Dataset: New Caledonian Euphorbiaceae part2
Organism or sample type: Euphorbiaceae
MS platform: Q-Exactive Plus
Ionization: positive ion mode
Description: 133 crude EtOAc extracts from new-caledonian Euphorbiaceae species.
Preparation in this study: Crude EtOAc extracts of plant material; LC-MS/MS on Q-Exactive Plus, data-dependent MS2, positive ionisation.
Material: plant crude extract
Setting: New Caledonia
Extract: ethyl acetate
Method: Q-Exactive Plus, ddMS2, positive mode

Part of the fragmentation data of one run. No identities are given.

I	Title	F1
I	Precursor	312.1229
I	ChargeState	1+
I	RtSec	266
[312.1225, 25] / [280.0962, 7] / [241.0686, 11] / [240.0651, 100]
$$$$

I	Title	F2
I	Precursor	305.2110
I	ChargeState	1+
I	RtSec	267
[241.1947, 68] / [187.1480, 97] / [185.1324, 55] / [173.1322, 100]
[171.1167, 49] / [161.1323, 47] / [145.1010, 58] / [119.0856, 83]
[107.0857, 60] / [95.0858, 57]
$$$$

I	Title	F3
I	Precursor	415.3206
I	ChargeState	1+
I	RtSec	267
[173.1322, 12] / [147.1170, 13] / [137.1324, 100] / [123.1170, 37]
[121.1013, 13] / [109.1014, 36] / [95.0859, 91] / [81.0704, 61]
[69.0705, 13] / [57.0706, 11]
$$$$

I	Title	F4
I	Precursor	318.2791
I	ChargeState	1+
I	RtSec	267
[318.2788, 100] / [301.2716, 17] / [300.2682, 96] / [174.1361, 14]
[173.1324, 38] / [145.1011, 18] / [131.0855, 24] / [127.0753, 6]
[105.0702, 7] / [81.0703, 7]
$$$$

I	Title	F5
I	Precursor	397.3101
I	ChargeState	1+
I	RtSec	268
[191.1793, 22] / [161.1323, 100] / [147.1167, 60] / [135.1167, 21]
[133.1010, 26] / [121.1013, 30] / [119.0856, 18] / [109.1014, 23]
[107.0858, 16] / [95.0859, 31]
$$$$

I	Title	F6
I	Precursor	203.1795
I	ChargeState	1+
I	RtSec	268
[203.1794, 100] / [161.1325, 33] / [147.1168, 80] / [133.1012, 50]
[119.0857, 46] / [109.1014, 46] / [105.0701, 50] / [95.0859, 49]
[84.9602, 25] / [81.0704, 26]
$$$$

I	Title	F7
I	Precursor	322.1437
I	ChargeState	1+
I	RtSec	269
[322.1434, 100] / [308.1229, 1] / [307.1199, 5] / [304.1331, 2]
[293.0998, 3] / [292.0963, 18] / [289.1096, 1] / [134.0601, 1]
$$$$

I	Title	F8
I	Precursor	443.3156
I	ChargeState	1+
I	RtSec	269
[217.1221, 16] / [137.1324, 100] / [123.1169, 45] / [121.1013, 10]
[109.1014, 43] / [95.0859, 93] / [83.0861, 10] / [81.0704, 66]
[69.0704, 11] / [57.0706, 11]
$$$$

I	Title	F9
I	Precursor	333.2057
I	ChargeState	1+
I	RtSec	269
[277.1041, 26] / [133.1014, 18] / [121.1014, 19] / [119.0859, 18]
[107.0859, 20] / [105.0704, 15] / [99.0808, 100] / [95.0859, 21]
[93.0703, 16] / [81.0704, 25]
$$$$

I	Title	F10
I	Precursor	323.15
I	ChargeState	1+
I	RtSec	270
[323.1468, 100] / [308.1234, 6] / [307.1202, 13] / [305.1363, 2]
[304.1332, 5] / [293.0998, 16] / [292.0965, 51] / [290.1156, 2]
[289.1093, 2] / [134.0601, 4]
$$$$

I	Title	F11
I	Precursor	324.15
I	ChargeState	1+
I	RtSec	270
[324.1500, 100] / [309.1267, 5] / [308.1238, 16] / [305.1364, 6]
[294.1029, 16] / [293.1001, 60] / [292.0966, 6] / [290.1129, 2]
[135.0639, 2] / [134.0601, 3]
$$$$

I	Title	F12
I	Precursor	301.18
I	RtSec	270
[283.1690, 10] / [265.1589, 19] / [185.0960, 15] / [173.0961, 13]
[147.0805, 11] / [135.0807, 15] / [99.0809, 100] / [95.0862, 10]
[81.0705, 10] / [69.0706, 12]
$$$$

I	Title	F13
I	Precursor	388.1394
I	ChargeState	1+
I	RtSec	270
[286.0710, 30] / [284.0917, 89] / [283.0793, 15] / [282.1122, 43]
[282.0762, 100] / [268.0605, 38] / [256.0950, 20] / [255.0892, 76]
[227.0941, 17] / [212.0706, 26]
$$$$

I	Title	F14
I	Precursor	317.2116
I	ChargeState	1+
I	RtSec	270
[299.2007, 15] / [253.1955, 15] / [199.1120, 32] / [187.1121, 13]
[175.1121, 10] / [171.1172, 16] / [135.0807, 100] / [121.1016, 12]
[119.0859, 9] / [107.0860, 17]
$$$$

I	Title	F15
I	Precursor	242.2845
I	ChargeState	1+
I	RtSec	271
[242.2845, 100] / [208.8828, 1] / [131.1628, 2] / [130.1593, 23]
[72.0895, 3] / [71.0862, 63] / [58.0740, 2] / [57.0707, 53]
$$$$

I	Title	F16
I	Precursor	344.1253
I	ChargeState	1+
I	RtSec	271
[344.1255, 100] / [330.1065, 2] / [330.0708, 1] / [329.1020, 20]
[315.0812, 5] / [314.1132, 2] / [314.0786, 34] / [301.1078, 1]
[241.2355, 3] / [240.2318, 13]
$$$$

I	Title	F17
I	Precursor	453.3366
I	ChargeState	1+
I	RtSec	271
[201.1640, 100] / [189.1639, 80] / [187.1483, 54] / [159.1170, 49]
[145.1013, 42] / [133.1014, 47] / [121.1015, 44] / [119.0858, 63]
[107.0860, 56] / [95.0860, 54]
$$$$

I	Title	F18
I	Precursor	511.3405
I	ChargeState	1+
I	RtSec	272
[511.3400, 100] / [468.3528, 12] / [467.3498, 42] / [64.9897, 4]
$$$$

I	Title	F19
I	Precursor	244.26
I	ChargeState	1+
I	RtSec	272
[244.2636, 100] / [226.2536, 2] / [85.1017, 19] / [72.0895, 3]
[71.0862, 35] / [62.0608, 74] / [58.0740, 2] / [57.0707, 42]
$$$$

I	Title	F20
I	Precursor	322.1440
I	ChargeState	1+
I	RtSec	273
[322.1437, 100] / [307.1201, 5] / [304.1328, 2] / [293.1002, 3]
[292.0967, 18] / [134.0601, 1]
$$$$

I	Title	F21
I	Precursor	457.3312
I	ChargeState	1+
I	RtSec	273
[215.1429, 11] / [213.1270, 8] / [137.1326, 100] / [123.1171, 42]
[109.1015, 38] / [95.0860, 92] / [81.0704, 65] / [69.0706, 11]
[67.0549, 8] / [57.0706, 12]
$$$$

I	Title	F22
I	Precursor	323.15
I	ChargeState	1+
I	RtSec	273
[323.1473, 100] / [308.1239, 5] / [307.1205, 12] / [305.1379, 2]
[304.1333, 5] / [294.1028, 2] / [293.1002, 17] / [292.0969, 50]
[290.1164, 2] / [134.0604, 4]
$$$$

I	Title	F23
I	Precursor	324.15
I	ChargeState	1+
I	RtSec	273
[324.1502, 100] / [309.1268, 5] / [308.1240, 16] / [305.1366, 6]
[294.1027, 16] / [293.1002, 57] / [292.0963, 5] / [224.1505, 5]
[134.0604, 3] / [56.9649, 2]
$$$$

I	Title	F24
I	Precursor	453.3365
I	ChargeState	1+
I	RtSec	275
[201.1638, 100] / [189.1636, 85] / [187.1480, 86] / [159.1168, 65]
[145.1012, 62] / [133.1012, 65] / [121.1012, 59] / [119.0858, 78]
[107.0858, 64] / [95.0859, 81]
$$$$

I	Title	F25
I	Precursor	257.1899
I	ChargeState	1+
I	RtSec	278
[257.1894, 26] / [201.1273, 34] / [187.1117, 51] / [175.1117, 23]
[173.0960, 100] / [161.0960, 63] / [159.0803, 30] / [147.0803, 32]
[121.0649, 36] / [69.0705, 29]
$$$$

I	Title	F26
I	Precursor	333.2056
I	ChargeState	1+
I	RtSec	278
[173.1324, 32] / [143.0703, 100] / [135.0805, 78] / [133.1012, 23]
[131.0856, 26] / [125.0598, 48] / [107.0855, 20] / [105.0701, 21]
[97.0652, 25] / [83.0496, 35]
$$$$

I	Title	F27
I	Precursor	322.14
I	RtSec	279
[322.1433, 100] / [307.1198, 5] / [304.1328, 2] / [293.0995, 3]
[292.0963, 20] / [134.0601, 1] / [119.0857, 1] / [109.1014, 1]
[95.0858, 1] / [81.0704, 1]
$$$$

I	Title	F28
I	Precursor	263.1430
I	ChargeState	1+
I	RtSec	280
[263.1425, 100] / [249.1226, 3] / [248.1191, 16] / [235.1114, 1]
[234.1021, 3] / [233.0958, 7] / [230.1089, 2] / [220.1242, 3]
[166.0496, 3] / [123.0440, 3]
$$$$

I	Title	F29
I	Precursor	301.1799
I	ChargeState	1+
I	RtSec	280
[301.1794, 100] / [227.1428, 3] / [215.1065, 4] / [199.1115, 8]
[189.0908, 4] / [175.1116, 8] / [149.0595, 11] / [109.1013, 4]
[107.0857, 3] / [97.0650, 3]
$$$$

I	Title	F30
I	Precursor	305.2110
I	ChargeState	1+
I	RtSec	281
[241.1948, 83] / [188.1549, 69] / [187.1480, 83] / [173.1324, 100]
[173.0961, 57] / [171.1167, 58] / [145.1011, 78] / [119.0857, 70]
[107.0858, 68] / [95.0859, 51]
$$$$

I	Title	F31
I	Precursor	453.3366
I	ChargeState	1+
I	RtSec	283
[203.1794, 69] / [201.1637, 62] / [189.1640, 80] / [187.1483, 64]
[175.1483, 63] / [121.1015, 69] / [119.0858, 73] / [109.1015, 68]
[107.0859, 74] / [95.0860, 100]
$$$$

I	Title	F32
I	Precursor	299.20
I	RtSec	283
[299.2000, 42] / [163.1117, 28] / [159.1169, 31] / [149.0962, 44]
[145.1013, 29] / [135.0806, 100] / [133.1013, 29] / [121.1014, 61]
[107.0859, 58] / [93.0703, 28]
$$$$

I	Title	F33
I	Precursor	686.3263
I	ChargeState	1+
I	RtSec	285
[686.3267, 71] / [658.3262, 37] / [657.3235, 100] / [520.1908, 26]
[453.1722, 31] / [407.1516, 17] / [389.1408, 78] / [387.1245, 25]
[375.1246, 44] / [357.1145, 89]
$$$$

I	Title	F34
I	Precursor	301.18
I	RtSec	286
[283.2053, 70] / [241.1948, 67] / [147.1167, 100] / [145.1013, 69]
[133.1012, 77] / [121.1014, 67] / [119.0857, 74] / [109.1015, 67]
[107.0858, 76] / [95.0859, 80]
$$$$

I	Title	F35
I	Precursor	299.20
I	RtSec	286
[299.2003, 52] / [267.1740, 25] / [217.1224, 100] / [159.1168, 19]
[149.0961, 21] / [145.1012, 18] / [135.0805, 46] / [121.1014, 30]
[109.1015, 19] / [107.0859, 29]
$$$$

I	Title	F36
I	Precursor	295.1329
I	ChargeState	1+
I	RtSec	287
[295.1325, 21] / [268.1410, 16] / [267.1377, 100] / [239.1435, 4]
[225.0906, 7] / [147.0440, 5] / [105.0338, 33] / [101.0236, 5]
[85.0289, 7] / [57.0706, 5]
$$$$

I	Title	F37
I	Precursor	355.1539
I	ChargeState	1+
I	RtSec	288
[296.1364, 10] / [295.1327, 57] / [268.1411, 19] / [267.1379, 100]
[105.0339, 18] / [64.0201, 3] / [64.0174, 11] / [64.0131, 2]
$$$$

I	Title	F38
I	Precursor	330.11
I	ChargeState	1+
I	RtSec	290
[315.0808, 23] / [314.0766, 82] / [313.0703, 100] / [300.0909, 3]
[300.0578, 3] / [299.0564, 3] / [286.0790, 7] / [285.0754, 23]
[284.0677, 4] / [268.0727, 5]
$$$$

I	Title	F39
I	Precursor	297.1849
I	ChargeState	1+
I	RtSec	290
[297.1847, 86] / [279.1741, 50] / [223.1117, 37] / [211.1117, 73]
[199.1117, 100] / [197.0960, 40] / [185.0960, 69] / [159.0804, 40]
[111.0807, 33] / [95.0859, 31]
$$$$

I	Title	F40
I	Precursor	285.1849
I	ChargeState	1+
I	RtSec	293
[285.1844, 82] / [161.1324, 64] / [159.1167, 76] / [145.1012, 54]
[135.0805, 55] / [121.1013, 63] / [119.0857, 100] / [107.0858, 93]
[105.0702, 55] / [93.0703, 59]
$$$$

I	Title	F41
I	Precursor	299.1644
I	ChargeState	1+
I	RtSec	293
[282.1565, 15] / [281.1535, 81] / [263.1427, 16] / [254.1620, 16]
[253.1584, 100] / [211.1114, 27] / [199.1115, 13] / [197.0960, 40]
[185.0960, 22] / [147.0804, 13]
$$$$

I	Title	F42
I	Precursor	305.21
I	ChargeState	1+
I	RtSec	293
[241.1950, 78] / [190.1308, 58] / [187.1482, 65] / [173.1326, 100]
[173.0963, 66] / [145.1012, 83] / [119.0858, 74] / [107.0858, 70]
[95.0860, 76] / [69.0705, 59]
$$$$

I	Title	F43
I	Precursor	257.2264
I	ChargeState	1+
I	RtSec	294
[257.2262, 100] / [201.1638, 45] / [175.1481, 48] / [161.1325, 32]
[149.1325, 26] / [147.1168, 26] / [135.1169, 33] / [109.1015, 37]
[95.0859, 43] / [81.0704, 25]
$$$$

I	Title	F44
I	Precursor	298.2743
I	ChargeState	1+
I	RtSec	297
[280.2632, 92] / [121.1013, 43] / [109.1015, 50] / [107.0859, 49]
[95.0859, 100] / [93.0703, 41] / [83.0861, 48] / [81.0704, 92]
[69.0705, 62] / [67.0549, 76]
$$$$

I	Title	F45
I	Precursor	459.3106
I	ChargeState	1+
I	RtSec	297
[177.1637, 61] / [147.1166, 36] / [135.1169, 46] / [133.1012, 32]
[127.1118, 32] / [121.1013, 75] / [109.1014, 89] / [107.0858, 53]
[95.0859, 100] / [81.0704, 32]
$$$$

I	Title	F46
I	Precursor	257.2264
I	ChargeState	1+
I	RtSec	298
[257.2261, 100] / [201.1637, 43] / [175.1481, 45] / [161.1324, 31]
[149.1323, 24] / [147.1168, 24] / [135.1168, 36] / [109.1015, 30]
[95.0859, 41] / [81.0703, 24]
$$$$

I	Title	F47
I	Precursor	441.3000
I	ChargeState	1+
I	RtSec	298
[203.1795, 47] / [189.1638, 66] / [161.1325, 89] / [147.1168, 85]
[133.1012, 56] / [121.1014, 77] / [109.1014, 70] / [107.0858, 92]
[95.0859, 100] / [81.0704, 47]
$$$$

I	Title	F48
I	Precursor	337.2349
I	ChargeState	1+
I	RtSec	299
[337.2338, 100] / [256.2632, 3] / [243.1087, 4] / [158.1614, 3]
[107.0861, 4] / [95.0859, 6] / [93.0703, 4] / [83.0864, 3]
[81.0703, 6] / [69.0704, 5]
$$$$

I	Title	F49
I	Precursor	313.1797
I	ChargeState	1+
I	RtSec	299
[268.1776, 16] / [267.1740, 100] / [217.0858, 12] / [213.1272, 54]
[211.1116, 13] / [197.0960, 59] / [185.0959, 12] / [173.0961, 30]
[171.0803, 12] / [95.0859, 20]
$$$$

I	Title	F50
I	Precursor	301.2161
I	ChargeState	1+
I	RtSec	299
[255.2103, 3] / [182.0893, 10] / [181.0858, 100] / [153.0910, 16]
[151.0753, 8] / [149.0598, 4] / [133.0648, 22] / [123.0807, 3]
[107.0495, 3] / [105.0703, 3]
$$$$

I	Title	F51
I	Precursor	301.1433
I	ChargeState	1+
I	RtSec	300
[195.1022, 3] / [182.0893, 8] / [181.0859, 100] / [153.0911, 16]
[151.0755, 6] / [149.0598, 5] / [133.0649, 22] / [123.0807, 3]
[107.0494, 3] / [105.0703, 3]
$$$$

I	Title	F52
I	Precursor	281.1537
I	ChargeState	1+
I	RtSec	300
[281.1536, 100] / [266.1300, 65] / [263.1430, 54] / [253.1587, 95]
[248.1196, 45] / [238.1350, 33] / [235.1481, 49] / [225.1637, 36]
[220.1246, 40] / [119.0858, 35]
$$$$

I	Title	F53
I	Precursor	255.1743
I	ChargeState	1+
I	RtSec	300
[255.1744, 85] / [213.1274, 47] / [199.1119, 85] / [185.0962, 100]
[173.0961, 24] / [171.0804, 31] / [161.0961, 40] / [147.0805, 49]
[109.1016, 22] / [95.0860, 34]
$$$$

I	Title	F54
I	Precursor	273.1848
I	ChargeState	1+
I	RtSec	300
[255.1742, 24] / [215.1427, 13] / [199.1118, 21] / [187.1117, 100]
[185.0961, 46] / [175.1117, 12] / [173.0961, 22] / [161.0961, 38]
[147.0804, 31] / [83.0860, 17]
$$$$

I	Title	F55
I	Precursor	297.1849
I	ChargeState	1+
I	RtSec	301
[297.1848, 53] / [279.1740, 64] / [223.1120, 43] / [213.1274, 92]
[211.1118, 77] / [199.1116, 69] / [185.0961, 48] / [173.0962, 81]
[147.0805, 100] / [69.0705, 43]
$$$$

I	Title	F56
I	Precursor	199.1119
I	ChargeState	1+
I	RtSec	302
[199.1118, 100] / [185.0922, 8] / [184.0883, 70] / [181.1012, 12]
[171.1169, 24] / [171.0806, 6] / [157.1013, 7] / [156.0935, 17]
[143.0856, 12] / [74.0970, 9]
$$$$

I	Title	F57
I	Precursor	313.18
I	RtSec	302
[267.1743, 53] / [241.1587, 100] / [214.1346, 18] / [213.1274, 45]
[199.1118, 58] / [197.0962, 32] / [185.0962, 19] / [173.0962, 16]
[171.0806, 9] / [95.0860, 10]
$$$$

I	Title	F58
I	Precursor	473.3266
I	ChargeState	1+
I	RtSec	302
[177.1638, 62] / [137.1326, 32] / [135.1169, 40] / [127.1118, 34]
[121.1015, 80] / [109.1015, 79] / [107.0859, 50] / [95.0860, 100]
[93.0703, 27] / [81.0705, 34]
$$$$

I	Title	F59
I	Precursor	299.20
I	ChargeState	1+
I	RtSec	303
[299.1999, 10] / [272.2088, 7] / [271.2055, 44] / [258.1932, 16]
[257.1898, 100] / [201.1275, 11] / [175.1118, 10] / [173.0963, 13]
[147.1167, 8] / [107.0858, 8]
$$$$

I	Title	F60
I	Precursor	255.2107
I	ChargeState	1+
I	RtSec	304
[255.2106, 100] / [199.1481, 33] / [185.1324, 30] / [171.1168, 28]
[159.1169, 17] / [157.1012, 24] / [145.1011, 17] / [133.1012, 17]
[131.0856, 16] / [119.0857, 17]
$$$$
